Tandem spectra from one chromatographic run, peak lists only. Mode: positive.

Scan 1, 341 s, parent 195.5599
{"mz": [161.036, 170.041, 193.055, 179.046, 152.029, 182.049, 173.043, 172.039, 143.030, 147.042, 184.054, 193.025, 142.045, 174.971],
 "intensity": [1000, 991, 593, 327, 266, 206, 110, 105, 99, 72, 72, 72, 63, 62]}

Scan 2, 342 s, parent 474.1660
{"mz": [246.089, 371.102, 229.086, 251.069, 266.071, 247.093, 360.110, 275.074, 380.103, 257.063, 362.095, 269.076, 303.051, 285.040],
 "intensity": [1000, 370, 361, 354, 183, 182, 114, 105, 95, 92, 84, 80, 73, 71]}

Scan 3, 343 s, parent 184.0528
{"mz": [161.035, 170.041, 179.047, 152.030, 182.054, 159.972, 173.038, 115.978, 131.974, 157.060, 133.041, 175.039, 124.037, 157.100],
 "intensity": [1000, 775, 396, 285, 252, 247, 134, 114, 111, 99, 81, 81, 73, 63]}

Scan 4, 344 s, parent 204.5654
{"mz": [184.052, 193.055, 172.024, 191.055, 191.884, 195.107, 196.106, 112.990, 180.078, 153.034, 184.217, 201.055, 181.083, 119.087],
 "intensity": [1000, 945, 750, 722, 625, 583, 555, 500, 444, 430, 430, 430, 417, 389]}

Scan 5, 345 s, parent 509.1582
{"mz": [281.079, 251.068, 299.087, 282.083, 401.118, 269.078, 259.097, 252.070, 300.092, 395.115],
 "intensity": [1000, 255, 249, 167, 126, 82, 67, 65, 34, 31]}

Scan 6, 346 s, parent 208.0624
{"mz": [194.053, 185.047, 208.060, 176.040, 167.034, 194.027, 199.051, 185.090, 84.959, 200.046, 198.072, 186.053, 148.023, 157.017],
 "intensity": [1000, 720, 446, 161, 129, 116, 106, 96, 90, 70, 60, 56, 55, 55]}

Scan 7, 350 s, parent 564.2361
{"mz": [306.146, 281.078, 196.112, 181.088, 307.149, 284.164, 299.088, 266.153, 197.116, 180.081, 324.156, 282.082, 203.067, 337.109],
 "intensity": [1000, 336, 283, 211, 156, 123, 120, 117, 66, 64, 60, 57, 45, 38]}

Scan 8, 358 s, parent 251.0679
{"mz": [251.070, 201.165, 234.939, 223.086, 74.933, 230.078, 229.113, 218.074, 235.165, 97.064, 109.065, 119.087, 195.050, 245.966],
 "intensity": [1000, 216, 169, 147, 130, 122, 112, 104, 97, 86, 86, 79, 79, 72]}

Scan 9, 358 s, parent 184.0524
{"mz": [170.041, 161.037, 179.044, 152.032, 182.054, 147.041, 141.037, 133.038, 159.977, 124.042, 154.992, 181.069, 173.044, 121.027],
 "intensity": [1000, 593, 528, 421, 242, 143, 141, 135, 126, 115, 98, 96, 93, 87]}

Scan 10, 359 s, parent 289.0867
{"mz": [275.076, 266.070, 257.064, 229.084, 273.063, 276.079, 86.022, 284.081, 289.089, 251.075, 161.036, 248.058, 175.035, 258.069],
 "intensity": [1000, 880, 301, 270, 260, 207, 119, 104, 94, 85, 69, 65, 61, 60]}

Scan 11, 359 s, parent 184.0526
{"mz": [170.040, 161.039, 152.033, 179.046, 159.966, 184.055, 182.047, 135.038, 165.075, 163.089, 131.972, 129.071, 165.089, 152.068],
 "intensity": [1000, 832, 263, 218, 197, 168, 132, 100, 100, 97, 95, 92, 89, 87]}

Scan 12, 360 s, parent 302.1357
{"mz": [302.136, 259.099, 203.072, 272.076, 290.082, 181.090, 258.073, 263.222, 176.036, 214.140, 242.788, 284.049, 224.093, 287.079],
 "intensity": [1000, 259, 146, 117, 109, 93, 93, 75, 69, 65, 63, 55, 51, 51]}

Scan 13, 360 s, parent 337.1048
{"mz": [337.105, 310.072, 284.056, 308.090, 335.079, 264.063, 335.224, 325.094, 311.080, 193.074, 226.088, 282.080, 294.898, 290.057],
 "intensity": [1000, 343, 86, 76, 76, 69, 62, 61, 40, 39, 39, 38, 38, 37]}

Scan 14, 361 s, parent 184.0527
{"mz": [161.036, 170.039, 179.045, 152.031, 159.966, 161.199, 141.960, 92.880, 155.083, 133.041, 154.027, 169.019, 165.048, 170.009],
 "intensity": [1000, 916, 452, 193, 154, 151, 120, 109, 103, 101, 98, 81, 78, 78]}

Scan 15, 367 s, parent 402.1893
{"mz": [402.186, 393.118, 384.110, 259.096, 400.123, 280.086, 297.089, 288.087, 279.078, 377.034, 205.058, 333.058, 296.086, 379.077],
 "intensity": [1000, 79, 69, 67, 65, 50, 48, 46, 40, 35, 33, 32, 29, 28]}

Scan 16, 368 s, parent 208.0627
{"mz": [185.047, 176.041, 194.052, 208.063, 162.010, 128.065, 174.991, 105.031, 157.031, 205.063, 167.034, 156.967, 167.073, 175.021],
 "intensity": [1000, 916, 565, 200, 171, 116, 107, 104, 104, 104, 101, 99, 99, 99]}

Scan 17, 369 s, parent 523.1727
{"mz": [265.083, 281.079, 266.086, 299.091, 265.042],
 "intensity": [1000, 185, 150, 49, 31]}

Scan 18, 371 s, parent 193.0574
{"mz": [170.042, 161.034, 179.047, 191.052, 193.054, 152.027, 189.064, 99.986, 169.978, 146.054, 175.036, 182.040, 127.021, 135.076],
 "intensity": [1000, 920, 528, 219, 205, 194, 115, 111, 111, 97, 94, 94, 83, 83]}

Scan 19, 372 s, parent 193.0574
{"mz": [170.041, 152.032, 161.036, 179.045, 135.043, 193.058, 128.063, 158.999, 151.065, 190.070, 141.026, 168.037, 187.085, 169.059],
 "intensity": [1000, 420, 420, 168, 133, 122, 108, 94, 91, 91, 88, 86, 80, 77]}

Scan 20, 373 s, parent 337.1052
{"mz": [337.106, 310.073, 317.103, 335.226, 141.105, 295.090, 284.055, 324.133, 173.015, 297.065, 312.929, 325.085, 333.083, 310.877],
 "intensity": [1000, 227, 86, 70, 69, 64, 62, 55, 53, 50, 48, 44, 44, 42]}

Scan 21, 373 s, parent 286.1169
{"mz": [286.113, 271.083, 266.069, 275.078, 273.071, 229.084, 270.079, 242.080, 243.090, 227.059, 211.072, 212.035, 257.049, 181.060],
 "intensity": [1000, 146, 143, 112, 90, 87, 73, 64, 43, 40, 33, 33, 33, 29]}

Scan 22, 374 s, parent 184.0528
{"mz": [161.035, 170.042, 179.044, 182.054, 184.052, 161.200, 173.036, 133.981, 152.030, 113.960, 162.037, 169.045, 159.968, 169.084],
 "intensity": [1000, 664, 287, 150, 150, 147, 110, 107, 104, 101, 98, 98, 89, 89]}

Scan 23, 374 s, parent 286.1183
{"mz": [286.116, 271.084, 270.075, 242.081, 275.075, 228.065, 243.093, 266.071, 241.071, 273.066, 229.086, 260.854, 254.077, 263.082],
 "intensity": [1000, 108, 68, 55, 42, 39, 33, 29, 27, 26, 26, 16, 16, 15]}

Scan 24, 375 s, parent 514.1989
{"mz": [286.119, 272.092, 287.123, 273.093, 257.068, 272.057, 511.227, 229.075, 251.065, 271.085, 283.108, 359.124, 437.191, 401.131],
 "intensity": [1000, 562, 241, 130, 85, 62, 61, 56, 55, 49, 44, 34, 32, 31]}

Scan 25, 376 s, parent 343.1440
{"mz": [222.091, 343.143, 221.107, 119.049, 105.033, 91.054, 224.106, 223.096, 97.064, 341.127, 122.058, 323.162],
 "intensity": [1000, 481, 365, 354, 242, 144, 143, 105, 57, 54, 49, 48]}

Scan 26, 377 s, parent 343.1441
{"mz": [222.091, 343.142, 221.107, 105.032, 119.049, 223.095, 91.053, 224.109, 341.127, 122.059, 341.174, 323.164, 97.064, 240.096],
 "intensity": [1000, 528, 452, 338, 330, 102, 92, 73, 65, 45, 43, 42, 41, 33]}

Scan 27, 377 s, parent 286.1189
{"mz": [286.115, 282.101, 264.090, 273.100, 273.065, 271.081, 275.076, 229.083, 253.068, 274.093, 274.063, 270.072, 283.003, 283.049],
 "intensity": [1000, 915, 370, 216, 199, 181, 174, 165, 119, 116, 95, 87, 78, 75]}

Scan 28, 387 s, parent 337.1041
{"mz": [337.105, 310.066, 292.919, 173.984, 229.085, 296.182, 297.163, 255.059, 163.111, 291.112, 76.974, 257.242, 218.071, 279.074],
 "intensity": [1000, 146, 66, 59, 54, 51, 51, 49, 45, 45, 42, 42, 41, 41]}

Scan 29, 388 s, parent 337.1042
{"mz": [337.102, 170.126, 310.068, 285.062, 300.252, 284.036, 232.096, 173.991, 321.252, 335.235, 159.114, 288.982, 168.082, 225.154],
 "intensity": [1000, 121, 85, 80, 74, 64, 60, 59, 55, 55, 54, 52, 50, 49]}

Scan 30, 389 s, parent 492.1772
{"mz": [492.178, 251.067, 265.084, 264.100, 252.069, 266.089, 281.074, 203.066, 269.079, 386.110, 229.093, 490.197, 245.079, 267.093],
 "intensity": [1000, 620, 573, 242, 126, 107, 75, 67, 67, 62, 61, 52, 50, 46]}

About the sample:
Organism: Citrus sinensis
Acquired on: maXis 4G
Preparation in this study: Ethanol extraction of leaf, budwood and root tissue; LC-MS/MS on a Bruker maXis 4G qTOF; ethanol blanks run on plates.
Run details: health: Sick; disease rating: 4; extract: ethanol; genotype: rootstock 897 (Cleo x Flying Dragon Trifoliate); setting: orchard grove; material: Roots; strain: Ruby Red scion
Study: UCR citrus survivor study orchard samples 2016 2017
